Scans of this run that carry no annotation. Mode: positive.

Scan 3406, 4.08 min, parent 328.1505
mass/charge	Abundance %
195.1079	20.0
215.1413	20.0
255.0809	100.0
286.1196	20.0
286.1339	20.0
311.1383	20.0

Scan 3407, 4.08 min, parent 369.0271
mass/charge	Abundance %
170.0807	100.0

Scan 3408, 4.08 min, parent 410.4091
mass/charge	Abundance %
58.0666	20.0
112.8922	100.0
308.9658	20.0
393.3709	40.0
393.3821	20.0

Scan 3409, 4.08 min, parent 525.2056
mass/charge	Abundance %
449.1341	100.0

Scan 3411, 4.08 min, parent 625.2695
mass/charge	Abundance %
445.2235	100.0
508.3038	100.0

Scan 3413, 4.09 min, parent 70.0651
mass/charge	Abundance %
55.0424	100.0
70.0670	100.0

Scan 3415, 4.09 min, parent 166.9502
mass/charge	Abundance %
77.0356	13.5
77.0406	9.0
78.0416	18.0
79.0579	4.5
80.0556	9.0
84.9072	4.5
84.9150	4.5
92.0527	13.5
94.0698	9.0
94.0807	9.0
103.0546	13.5
104.0571	95.4
120.0787	22.5
121.0879	100.0

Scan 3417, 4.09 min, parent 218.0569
mass/charge	Abundance %
84.0818	66.7
85.0225	33.3
112.1097	100.0
145.0748	100.0
145.0884	33.3

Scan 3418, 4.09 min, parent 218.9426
mass/charge	Abundance %
92.0447	100.0
121.1002	100.0
136.9377	100.0
145.0782	100.0

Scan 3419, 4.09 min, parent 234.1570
mass/charge	Abundance %
40.9616	15.6
56.0446	15.6
83.0465	15.6
85.0315	100.0
86.0322	62.2
86.0974	15.6
87.0322	46.7
87.1017	15.6
111.0514	15.6
123.0425	15.6
123.0549	31.1
145.0799	15.6
155.0717	15.6
173.0717	15.6

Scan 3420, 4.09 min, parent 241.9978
mass/charge	Abundance %
112.8892	100.0

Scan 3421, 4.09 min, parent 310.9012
mass/charge	Abundance %
40.9598	100.0
94.9304	100.0
114.8852	100.0

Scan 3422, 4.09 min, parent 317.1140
mass/charge	Abundance %
112.8922	25.0
114.8942	25.0
136.9377	100.0
136.9443	50.0
176.8729	50.0

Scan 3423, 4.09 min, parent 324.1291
mass/charge	Abundance %
84.0573	100.0
192.0949	66.7
241.9871	33.3

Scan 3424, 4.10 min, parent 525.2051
mass/charge	Abundance %
94.9209	50.0
241.9937	50.0
339.3013	50.0
340.2882	100.0
507.2112	50.0

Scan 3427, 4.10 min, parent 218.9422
mass/charge	Abundance %
146.0515	100.0

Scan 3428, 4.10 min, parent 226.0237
mass/charge	Abundance %
106.0317	100.0

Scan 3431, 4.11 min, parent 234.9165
mass/charge	Abundance %
85.0264	50.0
86.0297	100.0
87.0296	50.0
87.0388	50.0
88.0420	50.0
100.0133	50.0
114.0388	50.0
122.0314	100.0
136.9427	100.0

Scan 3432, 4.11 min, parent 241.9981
mass/charge	Abundance %
69.0696	100.0
98.9719	100.0

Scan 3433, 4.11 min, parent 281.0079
mass/charge	Abundance %
84.9111	100.0
136.0807	33.3

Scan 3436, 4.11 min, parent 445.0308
mass/charge	Abundance %
166.9523	2.6
241.9632	1.2
241.9982	100.0
242.9916	1.3
243.0113	1.3
341.0016	1.3
445.0249	1.3

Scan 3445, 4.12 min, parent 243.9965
mass/charge	Abundance %
40.9598	100.0
84.0753	2.6
85.0263	24.0
112.0516	7.7
226.0642	2.6
232.1751	2.6

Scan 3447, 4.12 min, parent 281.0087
mass/charge	Abundance %
84.9123	100.0
116.0538	50.0
151.0246	50.0

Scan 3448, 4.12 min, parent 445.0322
mass/charge	Abundance %
241.2595	1.3
241.9978	100.0

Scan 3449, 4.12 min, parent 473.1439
mass/charge	Abundance %
211.0364	86.3
241.9978	89.9
270.1104	100.0

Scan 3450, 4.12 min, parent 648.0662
mass/charge	Abundance %
241.9978	100.0
445.0332	4.7

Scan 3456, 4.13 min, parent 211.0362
mass/charge	Abundance %
112.8936	100.0
118.0592	100.0
137.0955	50.0

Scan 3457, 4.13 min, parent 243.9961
mass/charge	Abundance %
40.8376	2.3
40.9607	100.0
85.0224	4.5

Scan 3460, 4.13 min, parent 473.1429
mass/charge	Abundance %
182.0475	5.9
211.0364	94.8
242.0022	62.3
270.1150	100.0

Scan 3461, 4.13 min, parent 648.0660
mass/charge	Abundance %
241.9978	100.0
445.0302	5.3

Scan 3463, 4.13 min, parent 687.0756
mass/charge	Abundance %
241.9956	53.8
281.0081	100.0
445.0332	3.5
484.0495	16.0

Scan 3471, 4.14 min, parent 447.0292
mass/charge	Abundance %
40.9599	5.3
176.8656	1.8
178.0036	1.8
226.0224	10.0
241.9961	81.2
242.9983	7.1
243.0159	11.9
243.2415	3.5
243.2569	1.8
243.9938	100.0
244.1343	1.8
281.0063	1.8
282.0130	1.8
318.9602	1.8

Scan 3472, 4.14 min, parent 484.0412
mass/charge	Abundance %
112.8923	1.3
242.0005	42.1
243.9982	1.3
280.1424	1.3
280.9144	1.3
281.0063	100.0

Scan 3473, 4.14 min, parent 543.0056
mass/charge	Abundance %
241.2556	1.5
241.9939	100.0
281.0086	1.5
282.0225	1.5

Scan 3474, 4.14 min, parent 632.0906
mass/charge	Abundance %
226.0246	13.0
241.2556	1.7
241.9983	100.0
281.0157	2.8
429.0652	10.0
445.0222	1.7

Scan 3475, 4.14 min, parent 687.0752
mass/charge	Abundance %
241.9983	48.4
281.0063	100.0
445.0341	2.2
484.0474	16.5

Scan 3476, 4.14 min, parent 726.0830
mass/charge	Abundance %
241.9961	16.2
243.9960	1.1
280.1307	1.1
281.0110	100.0
318.9602	1.1
484.0504	11.3
521.9800	1.1
522.9564	1.1
523.0496	18.5

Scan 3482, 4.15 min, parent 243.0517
mass/charge	Abundance %
138.0434	100.0

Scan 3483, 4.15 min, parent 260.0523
mass/charge	Abundance %
98.9761	100.0

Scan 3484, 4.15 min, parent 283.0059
mass/charge	Abundance %
40.9599	100.0
86.9052	5.7

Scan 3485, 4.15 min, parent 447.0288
mass/charge	Abundance %
40.9590	7.8
176.8674	2.0
178.0205	2.0
226.0182	9.8
241.2534	2.0
241.9895	77.5
243.0005	14.0
243.9938	100.0
244.8638	2.0
318.9703	2.0

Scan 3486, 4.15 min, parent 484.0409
mass/charge	Abundance %
241.9939	27.1
281.0133	100.0

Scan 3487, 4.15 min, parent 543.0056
mass/charge	Abundance %
241.2469	1.3
242.0005	100.0

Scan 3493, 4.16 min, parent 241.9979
mass/charge	Abundance %
40.0779	100.0

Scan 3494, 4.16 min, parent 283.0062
mass/charge	Abundance %
40.9617	100.0
86.9065	8.0

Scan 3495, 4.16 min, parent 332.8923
mass/charge	Abundance %
136.5238	1.6
136.9362	100.0
138.6103	1.6

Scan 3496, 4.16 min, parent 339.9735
mass/charge	Abundance %
136.9378	2.7
241.2513	2.7
241.9983	100.0
243.1868	2.7

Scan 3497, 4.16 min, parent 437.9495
mass/charge	Abundance %
136.9395	4.3
241.9983	100.0

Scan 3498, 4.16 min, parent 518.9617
mass/charge	Abundance %
112.8938	7.0
136.9362	2.3
176.8693	2.3
177.9605	2.3
241.2600	2.3
241.9917	100.0
281.0133	2.3

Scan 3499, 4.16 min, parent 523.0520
mass/charge	Abundance %
241.9939	6.0
242.9896	1.5
244.0070	6.0
246.0020	1.5
280.7048	1.5
281.0086	100.0
318.9477	3.0
318.9652	3.0
319.9598	3.0

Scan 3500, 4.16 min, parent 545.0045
mass/charge	Abundance %
94.9319	3.9
176.8768	2.0
241.2600	2.0
242.0005	100.0
243.0093	9.3
243.9982	92.4
279.9519	3.9
281.0086	4.9
297.9606	4.9

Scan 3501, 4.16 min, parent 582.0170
mass/charge	Abundance %
241.9939	30.3
243.9938	1.3
281.0063	100.0
318.9677	1.3
484.0350	1.3

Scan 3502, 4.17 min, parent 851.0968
mass/charge	Abundance %
242.0027	83.8
280.9898	2.5
281.0039	10.0
437.9714	2.5
445.0311	76.5
450.0402	2.5
452.0427	2.5
484.0381	2.5
525.0634	2.5
527.0358	2.5
583.9803	2.5
648.0024	4.9
648.0740	100.0
655.0901	5.0

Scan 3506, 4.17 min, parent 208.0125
mass/charge	Abundance %
104.0586	100.0
104.1031	100.0
105.1019	33.3
119.0631	33.3
120.0850	66.7
121.0849	100.0
145.0665	33.3

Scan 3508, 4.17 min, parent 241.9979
mass/charge	Abundance %
40.3756	15.8
60.0787	15.8
85.0277	100.0

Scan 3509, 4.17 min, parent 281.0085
mass/charge	Abundance %
84.9112	100.0
136.0726	33.3

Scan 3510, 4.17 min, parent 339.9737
mass/charge	Abundance %
136.9329	2.6
241.2731	2.6
242.0027	100.0

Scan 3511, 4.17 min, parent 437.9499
mass/charge	Abundance %
136.9428	2.4
241.9983	100.0

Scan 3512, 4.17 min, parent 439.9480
mass/charge	Abundance %
40.9599	6.3
94.9305	6.3
136.9395	3.8
138.9381	2.3
176.8656	1.5
176.8787	2.3
241.2578	1.5
241.9983	100.0
243.0005	2.3
243.9960	66.4

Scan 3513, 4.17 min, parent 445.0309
mass/charge	Abundance %
241.2469	1.1
242.0005	100.0

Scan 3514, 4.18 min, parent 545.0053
mass/charge	Abundance %
94.9292	3.5
176.8768	1.4
241.9961	100.0
242.9983	7.8
243.9960	79.6
279.9519	1.4
281.0086	1.4
297.9509	2.1
297.9897	1.4
447.0165	1.4

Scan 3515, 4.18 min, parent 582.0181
mass/charge	Abundance %
208.0163	1.3
210.0072	1.3
242.0005	30.6
244.0004	2.0
281.0086	100.0
318.9577	1.6
484.0195	1.3
484.0504	2.2

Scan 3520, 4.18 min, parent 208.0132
mass/charge	Abundance %
77.0344	20.0
91.0564	40.0
104.1087	60.0
105.1076	100.0
118.0623	40.0
120.0818	40.0
121.0801	40.0

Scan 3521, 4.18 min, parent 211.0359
mass/charge	Abundance %
40.9625	100.0
112.8952	100.0

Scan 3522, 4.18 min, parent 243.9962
mass/charge	Abundance %
40.9598	100.0
41.8987	2.5

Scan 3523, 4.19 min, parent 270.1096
mass/charge	Abundance %
40.9607	100.0

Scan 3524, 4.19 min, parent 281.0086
mass/charge	Abundance %
40.1277	50.0
40.9580	50.0
84.9059	100.0

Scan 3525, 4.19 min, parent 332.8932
mass/charge	Abundance %
136.5138	1.1
136.9377	100.0

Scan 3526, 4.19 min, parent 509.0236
mass/charge	Abundance %
136.9360	1.0
208.0181	22.4
241.9958	100.0
281.0083	1.0

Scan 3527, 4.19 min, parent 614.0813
mass/charge	Abundance %
208.0140	10.3
241.9980	100.0
411.0568	3.6
445.0276	2.6

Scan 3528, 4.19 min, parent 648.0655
mass/charge	Abundance %
241.9980	100.0
281.0083	1.6
283.0071	1.5
445.0306	5.6

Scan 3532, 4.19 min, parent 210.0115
mass/charge	Abundance %
40.9616	100.0
118.0715	6.8

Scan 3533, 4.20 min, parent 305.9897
mass/charge	Abundance %
40.0476	5.1
84.9046	5.1
109.9155	5.1
136.9360	5.1
208.0161	100.0

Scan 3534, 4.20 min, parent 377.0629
mass/charge	Abundance %
180.8684	2.3
207.3579	2.3
207.3882	1.2
208.0120	100.0
336.1198	1.2

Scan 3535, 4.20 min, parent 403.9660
mass/charge	Abundance %
136.9410	6.9
207.3721	1.0
208.0140	100.0

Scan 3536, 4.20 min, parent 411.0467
mass/charge	Abundance %
114.8912	1.4
208.0120	17.4
241.9958	100.0

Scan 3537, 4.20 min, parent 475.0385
mass/charge	Abundance %
208.0140	100.0

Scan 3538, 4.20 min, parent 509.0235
mass/charge	Abundance %
208.0120	23.1
242.0002	100.0

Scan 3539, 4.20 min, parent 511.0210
mass/charge	Abundance %
40.9580	4.2
94.9263	4.2
112.8892	1.4
114.8867	1.4
149.9335	1.4
208.0140	27.6
209.0083	2.8
210.0131	24.7
241.9958	100.0
242.9937	4.2
243.0068	2.8
243.2500	2.8
243.9980	98.2
279.9422	2.8

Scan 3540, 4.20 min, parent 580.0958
mass/charge	Abundance %
208.0120	55.4
241.9958	100.0
377.0553	1.8
411.0482	2.6

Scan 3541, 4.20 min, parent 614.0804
mass/charge	Abundance %
208.0100	8.1
242.0002	100.0
411.0511	4.1
445.0365	1.5

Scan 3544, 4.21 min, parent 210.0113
mass/charge	Abundance %
40.8403	2.8
40.9617	100.0
94.0658	2.8

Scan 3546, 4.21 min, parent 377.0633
mass/charge	Abundance %
109.9171	1.4
208.0121	100.0

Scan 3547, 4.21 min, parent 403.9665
mass/charge	Abundance %
136.9411	6.2
207.3702	1.2
208.0121	100.0

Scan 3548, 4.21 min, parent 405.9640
mass/charge	Abundance %
40.9608	12.9
94.9319	7.0
136.9394	8.3
138.9397	7.1
176.8767	3.9
207.9716	1.3
208.0101	100.0
209.0166	2.0
209.0308	1.3
209.9705	1.3
210.0132	81.5

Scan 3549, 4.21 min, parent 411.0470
mass/charge	Abundance %
207.9757	1.4
208.0121	20.3
241.2533	1.9
242.0004	100.0

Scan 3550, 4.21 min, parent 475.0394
mass/charge	Abundance %
208.0142	100.0

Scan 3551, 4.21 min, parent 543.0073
mass/charge	Abundance %
176.8767	1.4
208.0101	6.5
242.0025	100.0

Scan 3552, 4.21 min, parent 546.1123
mass/charge	Abundance %
208.0121	100.0
241.9938	1.1
377.0719	3.4

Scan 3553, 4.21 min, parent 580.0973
mass/charge	Abundance %
208.0121	46.9
241.9982	100.0
377.0555	2.3
411.0485	3.8

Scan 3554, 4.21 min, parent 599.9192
mass/charge	Abundance %
136.9378	17.4
208.0162	100.0
234.9156	19.1
241.9938	2.4
242.0069	1.2
305.9918	38.2
332.8894	2.1
403.9682	7.0

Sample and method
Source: Homo sapiens
Mass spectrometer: ABI Sciex 6600 TripleTOF
Material: Cultured cells
Genotype: wild type
Strain: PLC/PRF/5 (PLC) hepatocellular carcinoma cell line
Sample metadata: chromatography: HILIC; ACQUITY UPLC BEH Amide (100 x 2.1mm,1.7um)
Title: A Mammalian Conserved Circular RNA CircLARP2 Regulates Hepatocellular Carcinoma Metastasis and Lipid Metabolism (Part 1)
